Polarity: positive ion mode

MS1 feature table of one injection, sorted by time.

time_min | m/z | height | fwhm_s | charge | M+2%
1.88 | 420.083 | 4.2e3 | 3 | - | -
1.88 | 124.087 | 4.2e3 | 6 | - | -
1.88 | 669.106 | 2.9e4 | 2 | 1 | 5
1.88 | 556.002 | 1.1e4 | 2 | - | -
1.88 | 335.058 | 1.1e4 | 2 | - | -
1.88 | 153.041 | 8.9e3 | 2 | - | -
1.88 | 518.055 | 8.7e3 | 2 | 1 | -
1.88 | 363.034 | 6.7e3 | 2 | 2 | -
1.88 | 324.057 | 5.5e3 | 2 | - | -
1.88 | 405.011 | 4.3e3 | 2 | - | -
1.88 | 396.006 | 4.2e3 | 3 | - | -
1.88 | 378.547 | 4.1e3 | 2 | 3 | -
1.88 | 574.014 | 3.9e3 | 2 | - | -
1.89 | 479.582 | 2.4e4 | 2 | 2 | -
1.89 | 498.555 | 1.4e4 | 2 | 2 | -
1.89 | 707.053 | 5.0e3 | 2 | - | -
1.89 | 462.001 | 4.4e3 | 2 | - | -
1.89 | 310.176 | 1.3e4 | 7 | 1 | -
1.89 | 738.369 | 4.5e3 | 2 | 1 | -
1.89 | 517.526 | 4.1e3 | 2 | - | -
1.89 | 493.293 | 4.0e3 | 1 | - | -
1.89 | 487.575 | 3.6e3 | 3 | 2 | -
1.89 | 490.572 | 3.5e3 | 3 | - | -
1.90 | 263.071 | 1.5e4 | 3 | - | -
1.90 | 254.161 | 6.1e3 | 2 | - | -
1.90 | 355.531 | 4.9e3 | 3 | - | -
1.90 | 487.041 | 4.8e3 | 3 | - | -
1.90 | 716.390 | 4.3e3 | 2 | - | -
1.90 | 486.285 | 4.0e3 | 2 | - | -
1.90 | 654.095 | 2.6e4 | 2 | 1 | -
1.90 | 692.044 | 7.0e3 | 1 | - | -
1.90 | 391.095 | 5.2e3 | 3 | - | -
1.90 | 388.501 | 4.3e3 | 2 | - | -
1.90 | 468.067 | 4.0e3 | 4 | - | -
1.91 | 369.112 | 2.6e4 | 2 | 1 | -
1.91 | 91.054 | 2.1e4 | 2 | 1 | -
1.91 | 102.046 | 2.1e4 | 2 | - | -
1.91 | 119.072 | 1.7e4 | 2 | - | -
1.91 | 131.049 | 1.5e4 | 2 | 1 | -
1.91 | 267.029 | 1.3e4 | 3 | - | -
1.91 | 188.068 | 1.2e4 | 3 | - | -
1.91 | 93.070 | 1.2e4 | 2 | 1 | -
1.91 | 77.039 | 1.1e4 | 2 | - | -
1.91 | 333.990 | 1.0e4 | 3 | - | -
1.91 | 204.035 | 9.4e3 | 2 | - | -
1.91 | 302.002 | 8.9e3 | 3 | - | -
1.91 | 234.059 | 8.1e3 | 2 | - | -
1.91 | 572.141 | 6.7e3 | 2 | - | -
1.91 | 453.064 | 6.1e3 | 2 | - | -
1.91 | 245.061 | 6.0e3 | 2 | - | -
1.91 | 117.057 | 5.6e3 | 2 | - | -
1.91 | 210.051 | 5.5e3 | 2 | - | -
1.91 | 272.021 | 4.0e3 | 3 | - | -
1.91 | 352.002 | 3.7e3 | 3 | - | -
1.92 | 491.584 | 7.0e3 | 2 | 2 | -
1.92 | 550.117 | 7.0e3 | 2 | - | -
1.92 | 439.597 | 5.3e3 | 2 | - | -
1.92 | 589.138 | 1.3e4 | 1 | - | -
1.92 | 510.560 | 4.5e3 | 2 | 2 | -
1.93 | 306.051 | 1.2e4 | 2 | - | -
1.93 | 573.144 | 1.0e4 | 2 | 1 | -
1.93 | 462.102 | 8.9e3 | 2 | - | -
1.93 | 414.273 | 5.9e3 | 2 | - | -
1.93 | 476.037 | 3.7e3 | 2 | - | -
1.93 | 207.640 | 7.1e3 | 3 | 2 | -
1.93 | 479.289 | 6.1e3 | 2 | 2 | -
1.94 | 336.070 | 2.4e4 | 2 | 1 | -
1.94 | 472.283 | 1.1e4 | 2 | 2 | -
1.94 | 617.203 | 1.0e4 | 1 | - | -
1.94 | 244.165 | 9.9e3 | 2 | 1 | -
1.94 | 440.089 | 7.3e3 | 2 | - | -
1.94 | 490.282 | 5.7e3 | 1 | - | -
1.94 | 357.249 | 5.6e3 | 3 | - | -
1.94 | 459.064 | 4.7e3 | 3 | - | -
1.94 | 343.230 | 4.2e3 | 3 | - | -
1.94 | 385.715 | 3.9e3 | 2 | - | -
1.94 | 483.277 | 1.0e4 | 2 | - | -
1.94 | 308.687 | 6.5e3 | 2 | 2 | -
1.94 | 401.216 | 4.4e3 | 2 | - | -
1.94 | 440.965 | 4.0e3 | 2 | - | -
1.94 | 467.059 | 3.8e3 | 2 | 2 | -
1.94 | 443.771 | 3.8e3 | 2 | - | -
1.95 | 459.598 | 5.8e3 | 1 | - | -
1.95 | 478.573 | 3.7e3 | 2 | - | -
1.95 | 448.085 | 3.6e3 | 2 | - | -
1.96 | 323.071 | 4.9e3 | 2 | 2 | -
1.96 | 397.886 | 3.8e3 | 2 | - | -
1.96 | 240.102 | 9.3e3 | 2 | - | -
1.96 | 480.254 | 4.2e3 | 1 | - | -
1.96 | 447.553 | 4.0e3 | 2 | - | -
1.97 | 136.062 | 2.2e4 | 2 | - | -
1.97 | 295.165 | 1.2e4 | 2 | 2 | -
1.97 | 176.067 | 7.5e3 | 2 | 3 | -
1.97 | 342.165 | 7.5e3 | 2 | - | -
1.97 | 335.514 | 5.5e3 | 2 | 3 | -
1.97 | 306.543 | 1.4e4 | 2 | 2 | -
1.97 | 346.967 | 8.3e3 | 2 | 2 | -
1.97 | 526.182 | 8.0e3 | 2 | 1 | -
1.97 | 488.461 | 7.5e3 | 2 | - | -
1.97 | 282.569 | 7.1e3 | 2 | - | -
